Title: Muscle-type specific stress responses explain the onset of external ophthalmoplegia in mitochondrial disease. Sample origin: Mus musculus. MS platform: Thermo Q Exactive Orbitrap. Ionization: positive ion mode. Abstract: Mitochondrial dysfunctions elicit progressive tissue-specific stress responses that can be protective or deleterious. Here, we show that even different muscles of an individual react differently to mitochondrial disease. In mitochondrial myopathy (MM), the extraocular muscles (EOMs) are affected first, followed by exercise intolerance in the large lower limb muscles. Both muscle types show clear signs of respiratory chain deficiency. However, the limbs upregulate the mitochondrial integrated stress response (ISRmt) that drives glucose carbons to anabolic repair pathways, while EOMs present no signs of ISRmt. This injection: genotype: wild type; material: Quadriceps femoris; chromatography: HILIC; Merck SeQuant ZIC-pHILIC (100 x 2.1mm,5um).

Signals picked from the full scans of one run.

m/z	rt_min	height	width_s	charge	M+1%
242.114	5.69	4.2e6	28	-	-
171.113	5.69	3.4e6	51	1	9
114.066	5.73	4.2e6	28	-	-
144.102	5.79	4.1e6	7	-	-
128.954	5.85	1.8e7	9	-	-
138.049	5.87	6.4e6	5	-	-
62.982	5.87	6.3e6	7	-	-
64.016	5.87	5.2e6	9	-	-
138.043	5.91	3.1e6	6	-	-
159.028	6.03	6.3e7	8	1	6
262.165	6.03	2.0e7	19	1	13
181.010	6.03	1.5e7	16	1	6
138.043	6.03	8.0e6	10	1	5
175.002	6.03	6.3e6	20	-	-
202.992	6.03	5.1e6	20	1	6
297.153	6.03	3.0e6	7	-	-
137.046	6.04	5.6e8	10	1	6
144.102	6.04	6.9e7	15	1	0
295.066	6.04	1.3e7	13	1	11
273.084	6.04	8.8e6	9	1	11
61.040	6.06	1.3e7	3	-	-
76.076	6.06	8.2e6	7	-	-
145.105	6.06	5.1e6	15	1	6
83.060	6.08	4.7e6	20	-	-
61.040	6.10	5.4e7	6	-	-
121.072	6.12	8.3e6	5	-	-
83.060	6.12	4.2e6	7	-	-
61.040	6.18	1.3e8	3	-	-
76.076	6.18	9.0e6	10	1	4
62.982	6.18	3.5e6	10	-	-
86.096	6.18	3.5e6	5	-	-
102.066	6.20	4.1e6	7	-	-
61.040	6.22	1.6e8	5	1	1
64.016	6.24	4.9e6	13	-	-
61.040	6.28	1.8e8	3	1	0
102.066	6.28	5.0e6	10	-	-
61.040	6.30	1.8e8	5	1	0
121.072	6.30	1.9e7	12	1	2
132.102	6.32	1.4e8	7	1	7
61.040	6.34	1.8e8	8	1	0
